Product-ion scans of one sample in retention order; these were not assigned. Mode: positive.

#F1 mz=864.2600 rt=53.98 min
829.2253: 25; 815.2812: 71; 814.5732: 20; 782.6704: 25; 577.0885: 18; 519.1984: 8; 503.1083: 31; 445.1337: 24; 429.1037: 26; 371.1041: 17; 355.0678: 100; 341.0136: 10; 281.0129: 13; 266.9470: 6

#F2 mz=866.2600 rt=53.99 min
831.2867: 33; 817.1886: 100; 579.1654: 20; 505.1802: 23; 504.1449: 9; 447.1663: 12; 445.2065: 9; 431.2407: 13; 429.1691: 10; 373.1878: 9; 371.1789: 8; 357.1175: 40; 356.0600: 26; 355.1267: 53

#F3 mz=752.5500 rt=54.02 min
734.5717: 13; 611.5547: 100; 392.2497: 5; 391.2769: 8; 390.2911: 6; 389.2897: 5; 388.2898: 7; 387.3135: 3; 366.2996: 8; 365.2494: 18; 364.2519: 12

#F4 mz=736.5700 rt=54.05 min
186.0767: 11; 185.0760: 25; 184.0723: 100; 124.9992: 4

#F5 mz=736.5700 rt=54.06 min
186.0012: 11; 184.9705: 31; 184.0116: 100

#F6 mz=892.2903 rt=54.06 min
829.2946: 25; 815.2861: 36; 814.2213: 3; 593.0756: 4; 577.0313: 16; 519.1005: 5; 503.1142: 26; 445.0930: 28; 429.0937: 22; 371.0612: 20; 355.0476: 100; 340.9778: 13; 281.0047: 14; 266.9210: 7

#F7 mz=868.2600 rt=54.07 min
833.3424: 30; 819.2466: 100; 818.3254: 15; 683.6631: 10; 521.1815: 9; 507.2183: 10; 505.1544: 13; 447.1440: 12; 431.1640: 13; 373.1396: 10; 358.1133: 22; 357.0370: 51; 356.1159: 21; 355.1218: 25

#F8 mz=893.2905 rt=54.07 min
831.3861: 43; 817.2778: 53; 816.3740: 27; 579.2119: 20; 447.2006: 30; 446.2477: 26; 445.1943: 19; 431.2385: 25; 429.0941: 22; 371.1426: 24; 357.1835: 56; 356.0896: 51; 355.0939: 100; 281.0615: 31

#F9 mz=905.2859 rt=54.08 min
888.7136: 21; 887.8104: 100; 887.0529: 61; 869.7192: 23; 868.7343: 21; 860.7327: 36; 846.7378: 15; 845.5941: 26; 842.1248: 26; 734.8770: 23; 732.6410: 15; 660.9591: 22; 637.8985: 18; 635.5745: 26

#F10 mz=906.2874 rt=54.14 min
892.6227: 22; 889.9774: 100; 888.9935: 62; 846.5428: 26; 706.5087: 20; 649.7101: 17; 601.6210: 22; 589.9098: 17; 549.4511: 22; 517.4496: 17; 478.7551: 18; 430.1767: 30; 355.2012: 31; 282.0146: 16

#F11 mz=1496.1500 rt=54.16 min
1437.1519: 10; 944.7640: 6; 776.7366: 10; 775.6998: 15; 774.7424: 8; 762.6318: 69; 761.6477: 100; 760.6622: 64; 750.6954: 9; 749.6348: 15; 748.7273: 8; 736.6442: 59; 735.6432: 100; 734.6447: 62

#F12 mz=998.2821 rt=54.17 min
963.2828: 100; 961.8878: 8; 947.2030: 7; 651.2371: 3; 519.2317: 9; 503.1417: 37; 445.1898: 9; 429.1205: 45; 371.1176: 22; 355.0619: 23; 341.1130: 9; 281.0171: 19; 267.0201: 9

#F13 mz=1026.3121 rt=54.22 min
963.2919: 45; 519.1981: 10; 503.9988: 5; 503.1460: 77; 445.1546: 26; 429.1434: 100; 415.1251: 3; 371.1849: 41; 355.0641: 53; 341.0433: 31; 325.0250: 12; 281.0370: 45; 267.0781: 10; 265.0566: 6

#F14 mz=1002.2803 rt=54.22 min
967.3645: 100; 966.4335: 18; 951.4531: 11; 655.0005: 16; 505.1485: 33; 501.3339: 8; 447.2602: 7; 445.3051: 9; 431.0775: 14; 430.1553: 11; 372.1001: 8; 357.2018: 8; 355.1042: 8; 281.1574: 11

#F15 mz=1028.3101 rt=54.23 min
965.2914: 92; 505.1284: 69; 504.1711: 49; 503.2317: 45; 445.2457: 51; 431.1635: 100; 430.2128: 73; 429.1782: 68; 371.1461: 32; 357.2081: 20; 355.1434: 77; 343.1057: 34; 281.0447: 61; 267.1600: 25

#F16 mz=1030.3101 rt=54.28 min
967.1349: 78; 506.1503: 41; 505.1677: 65; 504.2195: 46; 447.1211: 48; 432.1495: 100; 431.1036: 100; 430.1091: 51; 429.0731: 67; 357.1414: 49; 356.0914: 54; 355.1540: 56; 341.1052: 39; 281.0610: 64

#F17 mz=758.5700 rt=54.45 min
740.7017: 4; 699.5758: 53; 698.5829: 89; 697.6420: 9; 575.5767: 7; 574.5653: 10; 502.9050: 3; 185.0556: 3; 184.0460: 100

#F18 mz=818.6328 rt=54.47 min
800.7156: 3; 760.6399: 100; 677.6138: 26; 633.6011: 12; 184.0445: 7

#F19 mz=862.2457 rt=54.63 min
844.6669: 9; 843.7711: 8; 803.5806: 9; 802.5751: 7; 677.7667: 12; 655.5271: 12; 447.1470: 10; 445.0901: 44; 429.1117: 31; 371.1744: 36; 355.0920: 22; 340.9807: 15; 267.0346: 9; 184.0181: 100

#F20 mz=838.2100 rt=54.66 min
756.6289: 17; 653.6431: 41; 652.6281: 30; 449.1521: 12; 448.2164: 17; 447.1493: 22; 431.1226: 16; 373.1044: 21; 372.1374: 10; 371.1316: 11; 357.0858: 15; 343.0187: 11; 184.9923: 17; 184.0385: 100

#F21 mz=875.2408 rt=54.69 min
857.7720: 83; 856.6619: 100; 837.6713: 18; 816.6355: 34; 815.6519: 96; 814.6490: 64; 691.5659: 20; 690.7484: 50; 601.6548: 19; 575.6897: 15; 506.3950: 15; 293.2090: 15; 292.0997: 84; 184.0218: 39

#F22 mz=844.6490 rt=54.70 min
826.7676: 22; 808.6583: 6; 801.6737: 4; 786.7010: 12; 785.5554: 17; 784.6841: 6; 703.6705: 65; 660.5637: 3; 659.6287: 100; 658.6212: 3; 588.3575: 3; 506.3702: 3; 184.0879: 16

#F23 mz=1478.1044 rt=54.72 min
1460.2194: 6; 1419.2682: 15; 943.7001: 5; 917.7073: 5; 760.6410: 64; 748.6333: 12; 746.7017: 9; 744.7368: 100; 743.7856: 9; 734.6490: 49; 732.7873: 9; 718.6077: 38; 717.6437: 6; 716.6597: 11

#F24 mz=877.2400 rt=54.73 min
859.7094: 87; 858.7991: 100; 841.8196: 27; 818.7300: 36; 817.6970: 27; 659.7233: 31; 561.3484: 39; 560.3774: 63; 535.4256: 33; 504.4422: 65; 478.4574: 69; 474.4347: 26; 299.9462: 63; 184.0362: 32

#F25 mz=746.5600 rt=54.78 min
703.5325: 7; 606.3252: 5; 605.6243: 100; 604.7225: 16; 603.6451: 9; 577.6193: 8; 184.0541: 21

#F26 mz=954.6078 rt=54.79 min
936.8657: 68; 935.9983: 21; 856.5830: 22; 839.6840: 20; 810.6216: 25; 808.6276: 32; 792.7368: 29; 782.5284: 32; 630.7223: 57; 625.9337: 23; 614.7837: 26; 612.5984: 100; 404.1831: 20; 264.3136: 43

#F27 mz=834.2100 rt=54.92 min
775.5098: 3; 774.5084: 15; 651.5204: 10; 650.5167: 45; 649.5134: 7; 628.5355: 4; 359.0273: 5; 355.0684: 19; 341.0173: 4; 299.0606: 4; 285.0081: 3; 223.0623: 4; 184.0724: 100; 146.9812: 15

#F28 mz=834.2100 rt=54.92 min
775.5564: 27; 774.5787: 100; 773.6659: 12; 651.5486: 4; 650.5458: 13; 649.5134: 4; 447.0228: 5; 445.1071: 29; 429.0720: 24; 371.0836: 31; 355.0406: 23; 340.9883: 11; 266.9635: 7; 183.9847: 9

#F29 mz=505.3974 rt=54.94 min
488.4364: 24; 487.4558: 100; 469.3903: 15; 460.2955: 39; 459.2278: 7; 447.4431: 21; 446.6808: 9; 445.4320: 20; 442.3589: 7; 417.2492: 9; 364.2964: 19; 283.1664: 25; 282.1112: 10; 281.1302: 19

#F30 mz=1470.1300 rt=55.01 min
1411.1750: 6; 919.7382: 5; 918.6886: 8; 917.6754: 3; 750.7507: 9; 749.6475: 15; 748.6783: 8; 736.6075: 59; 735.6005: 100; 734.5963: 58

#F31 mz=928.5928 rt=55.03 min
911.7704: 20; 910.7335: 78; 869.5453: 40; 868.6671: 100; 809.7438: 17; 792.6144: 13; 788.4408: 22; 782.6470: 76; 738.4900: 13; 586.6840: 33; 584.3627: 21; 540.4808: 14; 526.3512: 65; 506.4580: 34

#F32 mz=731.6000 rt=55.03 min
713.6323: 19; 633.6381: 14; 590.6261: 3; 491.2617: 5; 183.9987: 100

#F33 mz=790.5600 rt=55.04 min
747.4908: 6; 649.5136: 100; 627.5319: 25; 605.5477: 5; 463.2201: 6; 461.2623: 4; 443.2522: 4; 341.3036: 18; 186.0769: 14; 185.0761: 17; 184.0724: 94; 164.0076: 51; 145.9973: 4; 120.9657: 40

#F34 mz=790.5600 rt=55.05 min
748.2596: 4; 747.5345: 93; 746.8926: 4; 731.5927: 5; 667.5881: 6; 649.5945: 100; 605.6245: 42; 186.0269: 3; 185.0015: 5; 184.0065: 13

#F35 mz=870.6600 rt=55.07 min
870.6539: 33; 852.8107: 45; 832.6022: 9; 825.7584: 9; 812.6796: 29; 811.6294: 42; 810.5146: 13; 807.6438: 7; 788.6898: 7; 729.7269: 100; 685.7251: 79; 683.6982: 10; 305.9666: 7; 183.9561: 32

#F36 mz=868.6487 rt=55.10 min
850.7266: 24; 810.6915: 82; 809.6163: 15; 808.6108: 10; 783.6843: 15; 770.6906: 7; 756.6403: 5; 740.5006: 4; 727.7729: 5; 683.6428: 100; 651.7940: 4; 623.7883: 5; 613.6442: 5; 184.0411: 8

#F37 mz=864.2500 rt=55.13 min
805.5656: 19; 804.5067: 13; 782.6035: 100; 679.6171: 17; 445.0987: 20; 431.0351: 14; 373.0696: 27; 372.0880: 9; 371.0640: 17; 355.1199: 23; 341.0333: 15; 283.1843: 10; 185.0586: 8; 184.0519: 58

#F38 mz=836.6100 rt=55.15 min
776.4985: 8; 651.5842: 44; 447.1061: 10; 446.0991: 6; 445.1535: 7; 431.0978: 7; 429.1060: 8; 373.1095: 10; 372.0844: 8; 371.0930: 15; 357.0610: 7; 356.0949: 6; 355.0705: 11; 184.0335: 100

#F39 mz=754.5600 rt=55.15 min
695.4475: 33; 571.4667: 67; 549.4815: 21; 391.3105: 68; 390.3073: 100; 389.3039: 51; 366.2672: 10; 365.2629: 15; 364.2608: 13; 267.2868: 9; 266.2826: 7; 184.0727: 7; 146.9811: 54; 121.1014: 5

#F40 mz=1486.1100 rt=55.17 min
1468.0449: 46; 1455.5905: 22; 1454.5771: 20; 1280.0463: 27; 1273.0405: 20; 1236.0447: 38; 1120.0269: 36; 764.7320: 24; 751.6780: 100; 750.8329: 58; 750.0936: 94; 741.8361: 21; 736.7124: 30; 636.7119: 40

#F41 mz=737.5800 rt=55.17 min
187.0802: 3; 186.0768: 26; 185.0761: 33; 184.0724: 100; 124.9993: 8

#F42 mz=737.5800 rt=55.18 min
187.0498: 5; 185.9840: 34; 184.9946: 45; 184.0140: 100

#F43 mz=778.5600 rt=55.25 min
760.6123: 50; 759.6268: 15; 734.5247: 7; 637.5858: 18; 394.2784: 50; 393.2850: 100; 392.3017: 70; 391.3463: 4; 390.2840: 54; 389.3091: 21; 387.2871: 24; 386.2671: 35; 385.2810: 16; 184.0115: 13

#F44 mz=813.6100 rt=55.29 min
186.0770: 11; 185.0762: 21; 184.0726: 100; 124.9994: 4

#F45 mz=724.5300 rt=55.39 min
706.5365: 17; 679.5059: 3; 623.3845: 4; 600.5605: 7; 364.8561: 5; 364.2291: 100; 361.2867: 33

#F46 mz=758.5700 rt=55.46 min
699.5065: 48; 698.5509: 100; 697.5645: 10; 575.5286: 5; 574.5352: 10; 294.2821: 19; 184.0261: 86

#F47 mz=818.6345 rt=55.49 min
800.6603: 23; 775.5591: 16; 774.6865: 10; 760.6470: 66; 759.6377: 37; 758.5701: 13; 734.6157: 4; 695.6177: 4; 677.5958: 48; 676.5828: 6; 633.6293: 100; 632.8449: 4; 550.4282: 4; 183.9904: 45

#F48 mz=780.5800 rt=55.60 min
762.6296: 29; 761.6881: 5; 721.5515: 22; 639.6324: 8; 597.6263: 4; 394.3163: 4; 393.3131: 5; 392.3058: 43; 391.3110: 100; 390.3255: 85; 389.3564: 17; 184.0329: 3

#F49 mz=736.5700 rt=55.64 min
186.0770: 11; 185.0763: 26; 184.0726: 100

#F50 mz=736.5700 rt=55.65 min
186.0052: 14; 185.0098: 32; 184.0504: 100

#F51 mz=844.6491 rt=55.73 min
826.6742: 17; 801.4078: 6; 786.6628: 29; 785.5248: 11; 784.3242: 9; 721.7020: 3; 703.5549: 20; 682.8029: 3; 659.6458: 100; 657.6624: 5; 184.0124: 9

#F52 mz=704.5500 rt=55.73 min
686.5364: 5; 366.2650: 8; 365.2631: 13; 364.2597: 9; 341.2942: 57; 340.2917: 83; 339.2883: 46; 315.2785: 8; 314.2758: 14; 313.2727: 12; 267.2866: 5; 266.2830: 5; 185.0760: 11; 184.0724: 100

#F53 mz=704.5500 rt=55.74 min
686.6193: 41; 392.2785: 15; 391.2689: 20; 390.2863: 12; 366.8542: 3; 366.2350: 53; 365.2753: 100; 364.2984: 67; 341.2870: 18; 340.3071: 29; 339.2828: 18; 314.2824: 4; 184.0392: 10

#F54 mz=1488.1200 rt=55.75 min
1470.2834: 23; 1278.3801: 23; 1259.9468: 24; 1178.8086: 20; 902.6696: 20; 797.7344: 24; 782.7526: 40; 770.6402: 47; 768.5952: 26; 756.6848: 33; 754.6396: 100; 748.7623: 28; 746.7411: 22; 734.7041: 24

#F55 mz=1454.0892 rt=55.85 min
1437.1669: 24; 1396.2123: 25; 852.8555: 19; 756.7534: 29; 749.9361: 35; 748.7402: 41; 735.7784: 74; 734.8663: 100; 733.5088: 20; 721.6934: 32; 720.9674: 39; 719.9579: 35; 706.6630: 18; 693.7878: 17

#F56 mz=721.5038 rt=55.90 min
661.6421: 3; 623.6656: 3; 597.3618: 5; 580.5590: 15; 579.5289: 7; 578.5848: 4; 552.6261: 17; 186.2213: 4; 184.9953: 15; 184.0196: 100

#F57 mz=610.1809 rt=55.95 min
418.9937: 7; 415.0350: 9; 400.9832: 11; 355.0684: 100; 344.9750: 5; 299.0605: 21; 285.0085: 30; 281.0500: 15; 266.9978: 4; 239.0939: 14; 221.0834: 28; 167.0547: 4; 149.0442: 17

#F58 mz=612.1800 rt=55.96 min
402.9815: 16; 357.0662: 100; 356.0691: 44; 355.0686: 64; 301.0575: 16; 299.0604: 18; 287.0055: 22; 286.0089: 12; 285.0085: 31; 281.0502: 15; 239.0938: 15; 223.0798: 14; 221.0835: 34; 149.0443: 24

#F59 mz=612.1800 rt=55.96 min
595.1749: 5; 579.1550: 8; 373.0932: 6; 372.0967: 3; 371.0766: 4; 357.0555: 100; 356.0707: 54; 355.1196: 69; 283.0669: 4; 282.0260: 3; 281.0247: 5; 221.0502: 5

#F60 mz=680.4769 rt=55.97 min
663.4734: 75; 662.5318: 100; 635.6014: 25; 624.4409: 49; 617.5906: 31; 599.6139: 11; 583.5495: 41; 561.5955: 30; 557.5443: 18; 539.6094: 39; 535.5453: 25; 441.1488: 28; 311.2445: 8; 279.2907: 9

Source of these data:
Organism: Mus musculus
Instrument: LTQ Orbitrap Velos
This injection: time: 4 days; method: lipidomics LC-MS/MS positive mode, LTQ Orbitrap Velos; material: lung
Data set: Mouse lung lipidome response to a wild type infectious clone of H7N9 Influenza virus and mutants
